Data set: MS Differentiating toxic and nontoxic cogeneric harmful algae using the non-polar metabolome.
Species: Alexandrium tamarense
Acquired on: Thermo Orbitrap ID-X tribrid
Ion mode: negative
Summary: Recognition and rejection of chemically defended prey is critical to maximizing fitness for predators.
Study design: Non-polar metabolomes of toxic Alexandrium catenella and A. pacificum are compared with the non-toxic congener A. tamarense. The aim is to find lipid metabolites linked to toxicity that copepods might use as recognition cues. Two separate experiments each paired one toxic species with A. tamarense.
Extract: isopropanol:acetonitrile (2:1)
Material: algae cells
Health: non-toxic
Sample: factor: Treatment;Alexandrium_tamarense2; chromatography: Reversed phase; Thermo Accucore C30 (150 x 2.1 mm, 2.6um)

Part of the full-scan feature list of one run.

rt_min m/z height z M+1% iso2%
2.20 755.426 5.2e5 1 44 -
2.20 439.274 2.1e5 - - -
2.20 401.143 1.8e5 - - -
2.21 961.517 4.4e5 1 71 23
2.21 301.217 3.2e5 - - -
2.21 1726.068 3.2e5 1 111 62
2.21 562.323 2.6e5 - - -
2.21 489.302 2.6e5 - - -
2.21 569.405 1.3e5 - - -
2.21 521.361 1.2e5 - - -
2.21 667.479 1.0e5 - - -
2.22 767.426 4.9e5 1 41 -
2.22 847.452 4.4e5 1 47 -
2.22 703.338 3.4e5 - - -
2.22 560.380 2.1e5 - - -
2.22 881.494 2.1e5 1 66 -
2.22 1681.066 1.3e5 - - -
2.22 777.456 1.3e5 - - -
2.22 482.394 1.1e5 - - -
2.22 1072.534 1.1e5 - - -
2.22 1022.567 1.0e5 - - -
2.22 563.343 3.9e5 - - -
2.22 1415.785 3.7e5 1 75 -
2.22 1710.109 3.6e5 1 83 47
2.22 667.402 3.3e5 2 75 -
2.22 1432.811 3.2e5 1 81 28
2.22 423.348 3.2e5 1 27 -
2.22 893.494 2.7e5 1 57 -
2.22 718.881 2.0e5 - - -
2.22 197.808 1.7e5 - - -
2.22 176.826 1.5e5 - - -
2.22 195.811 1.4e5 - - -
2.22 719.140 1.4e5 - - -
2.22 499.401 1.4e5 - - -
2.22 907.462 1.0e5 - - -
2.23 339.232 5.1e5 1 21 -
2.23 708.887 4.5e5 2 95 -
2.23 1756.115 4.2e5 1 84 54
2.23 818.543 3.4e5 1 31 -
2.23 795.457 2.2e5 1 51 50
2.23 383.259 2.1e5 - - -
2.23 174.827 1.9e5 - - -
2.23 404.302 1.9e5 - - -
2.23 710.448 1.3e5 - - -
2.23 594.349 1.3e5 - - -
2.23 909.578 1.3e5 - - -
2.23 297.244 1.3e5 - - -
2.24 711.231 6.1e5 1 46 16
2.24 816.512 6.1e5 1 42 -
2.24 748.431 5.6e5 1 41 -
2.24 853.478 3.2e5 1 71 73
2.24 355.285 2.6e5 - - -
2.24 365.236 2.2e5 - - -
2.24 891.515 2.2e5 1 49 -
2.24 429.265 1.7e5 - - -
2.24 906.559 1.5e5 - - -
2.24 912.551 1.5e5 - - -
2.24 200.859 1.1e5 - - -
2.24 944.551 1.1e5 - - -
2.24 749.426 1.0e5 - - -
2.25 907.510 6.5e5 1 54 12
2.25 912.935 6.4e5 - - -
2.25 825.443 5.3e5 1 49 -
2.25 658.372 4.8e5 1 22 -
2.25 277.218 3.0e5 - - -
2.25 835.477 2.9e5 1 49 -
2.25 727.226 2.5e5 1 44 -
2.25 724.464 2.5e5 - - -
2.25 711.381 2.0e5 2 46 -
2.25 781.436 1.8e5 - - -
2.25 974.585 1.7e5 - - -
2.25 782.470 1.6e5 1 45 -
2.25 939.130 1.6e5 - - -
2.25 345.104 1.5e5 - - -
2.25 829.465 1.4e5 - - -
2.25 923.505 1.1e5 - - -
2.25 803.472 1.0e5 - - -
2.26 882.574 4.4e5 1 57 -
2.26 797.473 4.1e5 1 40 -
2.26 453.359 4.0e5 - - -
2.26 713.389 3.6e5 1 34 -
2.26 482.349 2.0e5 - - -
2.26 915.515 2.0e5 1 78 -
2.26 641.406 1.8e5 1 50 -
2.26 239.060 1.4e5 - - -
2.26 422.286 1.3e5 - - -
2.26 800.532 1.2e5 - - -
2.26 906.534 1.2e5 - - -
2.27 723.417 5.7e5 1 49 17
2.27 420.289 4.0e5 - - -
2.27 478.391 3.8e5 1 39 -
2.27 395.317 3.5e5 1 31 -
2.27 1033.539 1.8e5 1 84 -
2.27 1026.492 1.5e5 - - -
2.27 838.471 1.3e5 - - -
2.27 685.397 1.2e5 2 76 -
2.27 591.354 1.1e5 - - -
2.28 544.296 6.0e5 - - -
2.28 629.322 4.0e5 1 36 36
2.28 939.536 3.6e5 1 53 -
2.28 384.312 3.5e5 - - -
2.28 755.382 2.2e5 2 76 -
2.28 498.306 2.2e5 - - -
2.28 447.308 1.6e5 - - -
2.28 564.354 1.5e5 - - -
2.28 511.329 1.5e5 - - -
2.28 898.448 1.2e5 - - -
2.28 865.543 1.1e5 - - -
2.29 1335.827 3.7e5 1 86 -
2.29 299.259 3.2e5 - - -
2.29 552.332 2.9e5 1 22 -
2.29 299.099 2.4e5 - - -
2.29 549.324 2.2e5 - - -
2.29 769.454 2.1e5 - - -
2.29 892.579 2.1e5 - - -
2.29 597.437 1.7e5 - - -
2.29 819.469 1.4e5 - - -
2.29 719.438 1.3e5 - - -
2.29 503.318 1.3e5 - - -
2.29 959.447 1.1e5 - - -
2.29 702.480 1.1e5 - - -
2.30 989.549 3.5e5 1 63 37
2.30 839.564 3.1e5 1 59 -
2.30 343.285 3.0e5 1 26 -
2.30 471.333 2.8e5 - - -
2.30 751.443 2.8e5 - - -
2.30 799.464 1.9e5 - - -
2.30 428.160 1.8e5 - - -
2.30 541.412 1.7e5 - - -
2.30 816.527 1.7e5 - - -
2.30 596.380 1.6e5 - - -
2.30 672.388 1.6e5 - - -
2.30 835.441 1.6e5 - - -
2.30 835.489 1.3e5 - - -
2.30 537.344 1.3e5 - - -
2.30 226.995 1.2e5 - - -
2.30 1011.554 1.1e5 - - -
2.30 897.570 1.1e5 - - -
2.30 438.367 1.0e5 - - -
2.31 729.491 6.1e5 1 44 -
2.31 761.461 6.0e5 1 47 -
2.31 447.297 5.2e5 1 27 -
2.31 855.559 3.6e5 1 56 -
2.31 741.354 3.4e5 1 32 -
2.31 593.346 2.3e5 - - -
2.31 897.445 2.0e5 - - -
2.31 897.534 1.8e5 - - -
2.31 664.383 1.6e5 - - -
2.31 953.146 1.4e5 - - -
2.31 377.282 1.3e5 - - -
2.31 651.411 1.1e5 - - -
2.31 607.457 1.1e5 - - -
2.32 655.338 6.0e5 1 26 39
2.32 425.306 5.9e5 1 32 -
2.32 962.932 4.5e5 1 25 -
2.32 643.421 4.3e5 1 41 -
2.32 525.417 3.8e5 1 43 -
2.32 655.473 3.4e5 1 45 -
2.32 524.360 2.7e5 - - -
2.32 519.370 2.3e5 - - -
2.32 1025.489 2.2e5 - - -
2.32 653.427 2.1e5 - - -
2.32 1465.970 2.0e5 - - -
2.32 449.312 2.0e5 - - -
2.32 425.327 2.0e5 - - -
2.32 379.234 1.9e5 - - -
2.32 789.493 1.9e5 - - -
2.32 449.364 1.8e5 - - -
2.32 502.376 1.8e5 - - -
2.32 630.383 1.7e5 - - -
2.32 1265.982 1.4e5 - - -
2.32 834.538 1.3e5 - - -
2.32 649.363 1.2e5 - - -
2.32 437.268 1.2e5 - - -
2.32 333.229 1.2e5 - - -
2.32 919.510 1.1e5 - - -
2.32 437.258 1.0e5 - - -
2.33 327.127 6.4e5 1 26 -
2.33 877.499 5.4e5 1 33 -
2.33 890.564 4.4e5 1 55 -
2.33 591.357 3.3e5 - - -
2.33 589.353 2.8e5 - - -
2.33 767.462 2.5e5 1 54 -
2.33 455.375 2.3e5 - - -
2.33 887.483 2.2e5 1 50 -
2.33 619.361 1.8e5 - - -
2.33 656.333 1.8e5 - - -
2.33 733.392 1.7e5 - - -
2.33 882.539 1.5e5 - - -
2.33 1380.882 1.4e5 - - -
2.33 512.360 1.2e5 - - -
2.33 421.309 1.1e5 - - -
2.33 767.426 1.1e5 - - -
2.33 653.500 1.0e5 - - -
2.34 866.482 5.8e5 1 31 -
2.34 231.932 3.8e5 - - -
2.34 931.471 2.4e5 1 43 -
2.34 567.088 1.5e5 - - -
2.34 172.832 1.4e5 - - -
2.34 913.939 1.1e5 - - -
